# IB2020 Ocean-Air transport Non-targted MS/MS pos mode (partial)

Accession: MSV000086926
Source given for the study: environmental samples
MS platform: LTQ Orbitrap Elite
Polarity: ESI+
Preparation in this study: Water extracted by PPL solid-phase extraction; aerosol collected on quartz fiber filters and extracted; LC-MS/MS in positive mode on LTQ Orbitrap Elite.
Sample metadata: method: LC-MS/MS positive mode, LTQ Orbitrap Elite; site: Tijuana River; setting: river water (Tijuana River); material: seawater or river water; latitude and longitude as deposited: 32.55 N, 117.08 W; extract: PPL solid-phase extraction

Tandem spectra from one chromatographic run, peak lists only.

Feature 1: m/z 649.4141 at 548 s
546.385, 1%
649.412, 100%

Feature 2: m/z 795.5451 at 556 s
795.542, 100%
795.672, 3%
795.724, 3%

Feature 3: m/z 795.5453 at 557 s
672.435, 1%
795.541, 100%

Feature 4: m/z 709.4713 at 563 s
707.453, 2%
709.468, 100%

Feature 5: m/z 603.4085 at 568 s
561.360, 1%
603.406, 100%

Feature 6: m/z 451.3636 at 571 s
429.308, 100%

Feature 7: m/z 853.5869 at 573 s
853.583, 100%
853.721, 4%
853.787, 4%

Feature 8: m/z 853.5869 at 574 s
853.582, 100%
853.721, 4%
853.787, 4%

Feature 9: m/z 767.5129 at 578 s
765.493, 27%
767.508, 100%

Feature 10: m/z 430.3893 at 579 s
311.294, 100%
430.387, 17%

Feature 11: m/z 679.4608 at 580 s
677.405, 9%
679.461, 100%

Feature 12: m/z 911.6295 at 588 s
911.623, 100%
911.780, 3%
911.849, 3%

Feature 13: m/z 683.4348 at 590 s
683.432, 100%

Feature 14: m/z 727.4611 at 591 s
727.458, 100%

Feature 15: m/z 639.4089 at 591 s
639.406, 100%

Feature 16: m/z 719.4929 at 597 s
719.490, 100%

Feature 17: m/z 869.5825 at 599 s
869.578, 100%
869.721, 5%
869.786, 4%

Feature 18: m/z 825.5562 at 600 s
825.553, 100%
825.688, 4%
825.746, 3%

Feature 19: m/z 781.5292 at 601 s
781.526, 100%
781.652, 3%
781.705, 3%

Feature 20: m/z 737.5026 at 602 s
737.499, 100%

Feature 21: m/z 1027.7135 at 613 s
1027.709, 100%
1027.892, 5%
1027.978, 4%

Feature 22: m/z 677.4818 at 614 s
677.479, 100%
677.578, 3%
677.623, 3%

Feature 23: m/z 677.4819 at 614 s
677.479, 100%

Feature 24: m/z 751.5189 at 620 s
751.515, 100%

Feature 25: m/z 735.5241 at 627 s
735.521, 100%

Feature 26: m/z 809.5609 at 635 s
809.557, 100%
809.686, 4%
809.745, 4%

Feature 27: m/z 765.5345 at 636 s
765.530, 100%

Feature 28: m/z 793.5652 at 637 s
793.562, 100%
793.746, 3%

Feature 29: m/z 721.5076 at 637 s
721.504, 100%

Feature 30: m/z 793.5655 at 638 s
793.563, 100%
793.687, 4%
793.746, 4%

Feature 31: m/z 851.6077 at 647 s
851.603, 100%
851.742, 4%
851.808, 4%

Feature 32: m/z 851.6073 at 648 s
851.604, 100%
851.742, 4%
851.807, 4%

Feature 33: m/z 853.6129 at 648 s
851.603, 100%
851.741, 4%
851.807, 4%
853.609, 62%

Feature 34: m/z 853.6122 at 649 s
851.603, 100%
851.741, 3%
851.806, 3%
853.609, 67%

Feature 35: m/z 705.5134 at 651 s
704.498, 4%
705.510, 100%
705.615, 3%
705.663, 3%

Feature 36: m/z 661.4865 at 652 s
661.484, 100%

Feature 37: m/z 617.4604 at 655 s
617.457, 100%

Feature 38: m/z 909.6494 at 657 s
909.645, 100%
909.797, 5%
909.870, 4%

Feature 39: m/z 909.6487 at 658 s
909.645, 100%
909.798, 3%
909.869, 3%

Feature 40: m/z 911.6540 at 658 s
909.645, 100%
909.798, 4%
909.871, 4%
911.651, 64%

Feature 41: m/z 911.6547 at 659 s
909.646, 100%
911.651, 59%

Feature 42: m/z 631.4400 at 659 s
631.436, 100%

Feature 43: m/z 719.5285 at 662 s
719.526, 100%
719.636, 3%
719.683, 3%

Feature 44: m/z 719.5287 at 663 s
719.525, 100%

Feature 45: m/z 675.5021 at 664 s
675.500, 100%

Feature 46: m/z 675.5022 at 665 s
675.499, 100%

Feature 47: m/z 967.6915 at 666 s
967.687, 100%
967.858, 3%
967.933, 4%

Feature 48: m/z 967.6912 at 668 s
967.688, 100%
967.852, 6%
967.934, 4%

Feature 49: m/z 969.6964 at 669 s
967.687, 100%
967.932, 3%
969.692, 61%

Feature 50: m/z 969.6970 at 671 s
967.686, 100%
967.853, 4%
967.932, 4%
969.692, 64%

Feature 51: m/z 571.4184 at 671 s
570.399, 2%
571.416, 100%
571.528, 3%

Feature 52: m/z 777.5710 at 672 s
777.568, 100%
777.690, 4%
777.744, 3%

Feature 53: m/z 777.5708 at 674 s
777.567, 100%
777.690, 3%
777.743, 3%

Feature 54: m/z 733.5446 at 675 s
733.542, 100%
733.655, 3%

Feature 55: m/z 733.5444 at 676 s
733.542, 100%

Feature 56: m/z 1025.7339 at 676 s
1025.729, 100%
1025.909, 5%
1025.997, 4%

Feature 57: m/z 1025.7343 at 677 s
1025.729, 100%
1025.918, 3%
1025.997, 3%

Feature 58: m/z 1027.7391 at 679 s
1025.728, 100%
1025.909, 5%
1025.996, 4%
1027.734, 61%

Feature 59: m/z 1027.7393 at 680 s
1025.729, 100%
1025.909, 5%
1025.997, 4%
1027.734, 59%

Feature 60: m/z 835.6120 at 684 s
835.609, 100%
835.743, 3%
